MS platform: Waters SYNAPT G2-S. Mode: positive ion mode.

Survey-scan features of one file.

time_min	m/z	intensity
16.01	563.5022	1.4e3
16.01	371.1001	1.3e3
16.01	827.7075	1.2e3
16.01	829.7152	1.2e3
16.01	150.1128	1.1e3
16.01	601.5136	1.1e3
16.01	615.1689	6.5e2
16.01	429.2404	6.2e2
16.01	701.4061	5.8e2
16.09	824.7652	7.3e3
16.09	551.5005	5.3e3
16.09	579.5319	2.0e3
16.09	668.6159	1.7e3
16.09	839.7835	1.6e3
16.09	369.3509	1.1e3
16.09	848.6945	1.1e3
16.09	308.0253	8.4e2
16.09	427.3868	7.7e2
16.09	591.5323	6.9e2
16.09	209.9146	6.3e2
16.09	737.6405	6.1e2
16.09	181.0334	5.9e2
16.09	811.5829	5.8e2
16.15	838.7838	3.9e3
16.15	565.5161	2.2e3
16.15	237.0792	1.4e3
16.15	786.5939	1.1e3
16.15	829.7333	1.0e3
16.15	605.5446	9.8e2
16.15	835.5943	8.1e2
16.15	152.1069	7.7e2
16.15	179.0348	7.7e2
16.15	223.0819	6.7e2
16.15	551.3277	6.0e2
16.15	575.4927	5.6e2
16.15	694.6295	5.4e2
16.15	441.3175	4.5e2
16.23	432.0847	9.7e2
16.23	842.6843	7.4e2
16.23	842.6555	6.8e2
16.23	773.5818	5.6e2
16.23	774.5919	5.2e2
16.29	696.6456	1.3e3
16.29	369.3807	9.1e2
16.29	238.1791	9.0e2
16.29	669.6182	7.8e2
16.29	459.2788	7.3e2
16.29	401.2382	6.8e2
16.29	792.7041	3.9e2
16.35	227.2005	1.0e3
16.35	365.2761	5.5e2
16.35	607.5606	5.2e2
16.35	563.0732	5.0e2
16.35	468.3868	4.6e2
16.43	209.1647	1.7e3
16.43	495.2652	8.8e2
16.43	223.2160	8.6e2
16.43	833.6788	8.1e2
16.43	839.6146	7.8e2
16.43	520.1372	7.7e2
16.43	523.5995	7.7e2
16.43	665.4580	7.2e2
16.43	152.1085	6.0e2
16.43	765.6709	5.3e2
16.43	793.6736	3.8e2
16.49	297.2170	1.0e3
16.49	836.7651	9.2e2
16.49	803.6628	8.2e2
16.49	506.1043	7.9e2
16.49	697.6498	7.8e2
16.49	759.5758	7.2e2
16.49	465.3426	6.7e2
16.49	372.0646	6.4e2
16.49	760.5800	6.2e2
16.49	556.4338	6.0e2
16.49	703.5066	6.0e2
16.49	666.6345	5.0e2
16.49	840.6418	4.5e2
16.49	268.1612	4.2e2
16.57	822.7377	8.3e2
16.57	186.1852	7.7e2
16.57	789.6138	6.2e2
16.57	284.2945	5.7e2
16.57	282.2791	5.0e2
16.57	355.2165	4.6e2
16.63	522.5943	2.1e3
16.63	519.1391	9.8e2
16.63	252.1958	7.4e2
16.63	248.0584	6.3e2
16.63	331.2099	5.0e2
16.63	418.0333	5.0e2
16.63	799.6196	3.8e2
16.71	614.1797	1.9e3
16.71	787.5940	1.5e3
16.71	552.6360	9.7e2
16.71	764.5332	7.7e2
16.71	285.3342	7.2e2
16.71	290.1753	7.0e2
16.71	305.1872	4.3e2
16.77	644.4901	6.9e2
16.77	212.1642	6.1e2
16.77	112.8960	5.3e2
16.77	688.5189	4.7e2
16.77	765.6599	4.7e2
16.77	196.1695	4.0e2
16.83	689.1871	1.1e3
16.83	786.5884	9.2e2
16.83	120.9820	7.2e2
16.83	584.4682	6.7e2
16.83	552.5076	6.6e2
16.83	221.1388	5.8e2
16.91	459.4721	1.2e3
16.91	752.2206	9.8e2
16.91	794.7105	7.6e2
16.91	382.2530	7.0e2
16.91	328.2079	6.1e2
16.91	509.4557	5.3e2
16.91	359.0665	5.2e2
16.91	804.6399	5.0e2
16.91	207.1849	4.3e2
16.91	103.9558	4.2e2
16.97	821.7404	8.3e2
16.97	241.2722	7.0e2
16.97	614.4813	6.7e2
16.97	207.1490	6.2e2
16.97	759.5600	5.5e2
16.97	823.7515	5.2e2
16.97	179.1182	5.0e2
16.97	221.1161	4.0e2
17.05	786.5990	1.3e3
17.05	294.2060	1.3e3
17.05	415.2524	1.2e3
17.05	764.2123	1.1e3
17.05	519.1349	1.0e3
17.05	195.1122	5.4e2
17.05	439.2035	5.4e2
17.05	665.4596	5.4e2
17.05	270.3148	5.2e2
17.05	489.3160	4.5e2
17.05	570.5937	4.2e2
17.11	841.6618	1.4e3
17.11	307.2017	1.0e3
17.11	415.2554	1.0e3
17.11	764.2238	6.7e2
17.11	468.3872	6.5e2
17.11	811.5916	6.5e2
17.11	284.0503	6.4e2
17.11	103.0755	6.0e2
17.11	499.1513	5.9e2
17.11	556.4452	5.8e2
17.11	813.5998	5.4e2
17.11	362.3687	5.4e2
17.11	376.3583	5.2e2
17.11	535.4692	4.7e2
17.11	550.4858	3.6e2
17.11	696.6584	3.5e2
17.19	689.1983	2.3e3
17.19	125.0711	1.6e3
17.19	552.6291	9.4e2
17.19	380.2937	9.2e2
17.19	181.1335	8.1e2
17.19	343.2985	7.0e2
17.19	846.6894	6.8e2
17.19	475.0022	6.8e2
17.19	696.4345	6.0e2
17.19	149.0607	5.1e2
17.19	784.4896	5.1e2
17.19	116.0706	4.7e2
17.19	320.2959	4.2e2
17.19	389.3972	4.1e2
17.25	242.2837	1.3e3
17.25	556.4388	1.1e3
17.25	787.6088	1.0e3
17.25	512.4146	9.0e2
17.25	806.7228	7.4e2
17.25	836.7714	7.2e2
17.25	792.6697	7.2e2
17.25	280.1903	7.0e2
17.25	261.1951	7.0e2
17.25	551.3257	5.3e2
17.25	717.5113	5.2e2
17.31	206.1176	1.3e3
17.31	600.4660	9.9e2
17.31	427.3879	8.6e2
17.31	487.5062	8.3e2
17.31	788.6074	8.2e2
17.31	267.9981	7.6e2
17.31	495.2660	7.0e2
17.31	740.4588	5.2e2
17.31	503.3056	4.5e2
17.31	311.2677	4.2e2
17.39	195.1570	1.1e3
17.39	309.1881	1.0e3
17.39	273.1681	9.4e2
17.39	539.1620	8.9e2
17.39	751.5223	7.4e2
17.39	764.5219	6.1e2
17.39	813.6387	6.0e2
17.39	652.4048	5.5e2
17.39	628.4980	5.5e2
17.39	732.5454	5.3e2
17.39	765.5348	4.3e2
17.39	162.0917	4.1e2
17.45	710.2082	9.0e2
17.45	607.3884	8.9e2
17.45	195.1225	8.4e2
17.45	814.6313	7.9e2
17.45	465.3465	6.6e2
17.45	837.6089	6.6e2
17.45	238.1817	6.5e2
17.45	839.6307	6.1e2
17.45	816.6375	6.0e2
17.45	651.1420	5.5e2
17.45	325.2120	5.4e2
17.45	752.6306	4.5e2
17.45	105.0339	4.5e2
17.45	196.1690	4.4e2
17.45	298.1898	4.3e2
17.45	288.2900	3.7e2
17.45	615.4936	3.6e2
17.53	177.1120	1.5e3
17.53	820.7378	1.0e3
17.53	225.1967	6.9e2
17.53	241.2697	6.6e2
17.53	369.3488	5.9e2
17.53	236.1653	5.7e2
17.53	284.0256	4.9e2
17.53	526.4306	4.6e2
17.53	835.7526	4.3e2
17.59	537.1635	3.6e3
17.59	515.5351	1.8e3
17.59	750.5185	1.4e3
17.59	540.4451	7.3e2
17.59	158.1544	7.3e2
17.59	125.1074	6.6e2
17.59	226.1440	6.4e2
17.59	372.0631	6.0e2
17.59	211.1804	5.9e2
17.59	357.0152	4.8e2
17.59	284.0470	4.4e2
17.67	237.1962	1.5e3
17.67	505.1037	1.4e3
17.67	170.1371	9.9e2
17.67	764.5330	9.0e2
17.67	299.1609	6.6e2
17.67	761.5728	5.0e2
17.67	349.3294	4.9e2
17.67	318.2779	4.5e2
17.67	502.3706	4.3e2
17.67	590.4224	4.2e2
17.73	843.6764	1.3e3
17.73	614.1729	1.1e3
17.73	281.1865	7.8e2
17.73	690.1958	7.0e2
17.73	441.3191	6.6e2
17.73	495.2683	5.9e2
17.73	745.5426	5.9e2
17.73	737.6361	5.8e2
17.73	328.2030	5.1e2
17.73	305.1847	5.1e2
17.73	546.3968	4.9e2
17.73	202.1801	4.6e2
17.73	282.2053	4.6e2
17.79	613.1801	4.8e3
17.79	608.3860	1.2e3
17.79	322.2119	1.2e3
17.79	432.2786	9.1e2
17.79	313.3209	6.5e2
17.79	753.2326	5.5e2
17.79	344.0138	5.1e2
17.79	634.4490	4.8e2
17.79	264.1943	4.7e2
17.79	565.5171	4.5e2
17.87	283.1749	1.2e3
17.87	124.0871	1.1e3
17.87	788.6001	7.2e2
17.87	579.5312	5.6e2
17.87	694.1807	4.2e2
17.93	780.1419	9.6e2
17.93	277.1909	8.9e2
17.93	228.1021	8.5e2
17.93	829.6525	6.0e2
17.93	235.1813	5.5e2
17.93	151.0969	5.4e2
17.93	307.2070	5.1e2
17.93	224.1750	4.9e2
17.93	369.4272	4.8e2
17.93	731.1251	4.8e2
18.01	308.1851	3.5e3
18.01	296.2946	1.7e3
18.01	491.0520	4.9e2
18.01	267.2066	4.3e2
18.01	298.0779	3.6e2
18.07	689.2011	1.7e3
18.07	439.1968	9.3e2
18.07	357.0122	6.7e2
18.07	182.1723	6.7e2
18.07	503.3041	5.2e2
18.07	210.1724	3.7e2
18.15	763.2275	1.2e3
18.15	781.1458	9.9e2
18.15	139.1230	8.7e2
18.15	752.6423	8.6e2
18.15	340.3919	5.9e2
18.15	732.5406	5.7e2
18.15	324.2005	5.2e2
18.15	604.5351	5.0e2
18.15	343.9916	5.0e2
18.15	838.7762	4.0e2
18.21	133.0861	1.9e3
18.21	522.5995	1.0e3
18.21	239.1485	8.7e2
18.21	238.1803	8.4e2
18.21	495.2609	7.2e2
18.21	363.3089	6.7e2
18.21	311.2698	6.0e2
18.21	665.4587	5.9e2
18.21	284.2934	5.7e2
18.21	834.7476	5.5e2
18.21	170.1304	5.3e2
18.21	837.6164	4.1e2
18.21	181.1584	4.0e2
18.21	772.6189	3.8e2
18.26	241.2355	1.5e3
18.26	476.3046	1.0e3
18.26	539.1574	8.3e2
18.26	788.6163	7.9e2
18.26	607.3884	6.9e2
18.26	652.4099	6.7e2
18.26	175.1325	6.5e2
18.26	521.1343	6.4e2
18.26	207.1859	6.0e2
18.26	823.7544	5.6e2
18.26	540.4446	5.6e2
18.26	645.4945	5.2e2
18.26	551.3300	4.7e2
18.26	162.0916	4.7e2
18.26	147.0656	4.6e2
18.26	496.4202	4.6e2
18.26	658.5091	4.6e2
18.34	327.2006	2.0e3
18.34	311.2039	1.1e3
18.34	184.1696	7.8e2
18.34	564.3519	6.9e2
18.34	445.2904	5.0e2
18.34	282.2796	4.8e2
18.40	323.1961	1.3e3
18.40	199.1797	1.1e3
18.40	328.2061	9.5e2
18.40	689.1895	9.5e2
18.40	824.7684	8.2e2
18.40	298.3463	7.0e2
18.40	180.1017	6.2e2
18.40	806.7201	5.9e2
18.40	153.0913	5.5e2
18.40	284.0479	5.1e2
18.40	391.3413	4.3e2
18.48	237.2324	1.2e3
18.48	268.9787	8.4e2
18.48	327.0776	8.2e2
18.48	371.3261	7.6e2
18.48	817.6481	7.1e2
18.48	375.2125	6.9e2
18.48	459.2835	5.8e2
18.48	225.1603	5.2e2
18.48	768.7061	4.0e2
18.48	355.2824	3.6e2
18.54	214.2528	1.9e3
18.54	224.1657	7.4e2
18.54	703.5050	5.4e2
18.54	600.4586	4.8e2
18.54	285.2923	4.6e2
18.62	371.2266	1.9e3
18.62	137.0462	1.2e3
18.62	199.1807	1.0e3
18.62	723.5022	1.0e3
18.62	750.5225	9.6e2
18.62	259.2823	9.3e2
18.62	407.3349	8.0e2
18.62	845.7076	7.3e2
18.62	740.4586	6.1e2
18.62	813.6225	5.5e2
18.62	526.4279	4.8e2
18.62	151.0975	4.0e2
18.62	369.3510	3.6e2
18.68	324.3255	2.1e3
18.68	307.0441	1.8e3
18.68	322.2140	1.1e3
18.68	233.0752	1.1e3
18.68	178.1225	8.4e2
18.68	325.2110	7.2e2
18.68	193.1698	6.9e2
18.68	465.3435	6.8e2
18.68	705.1847	5.2e2
18.68	789.6356	5.1e2
18.74	327.3807	1.1e3
18.74	331.2109	9.6e2
18.74	693.1757	8.5e2
18.74	753.2372	7.5e2
18.74	388.2531	7.4e2
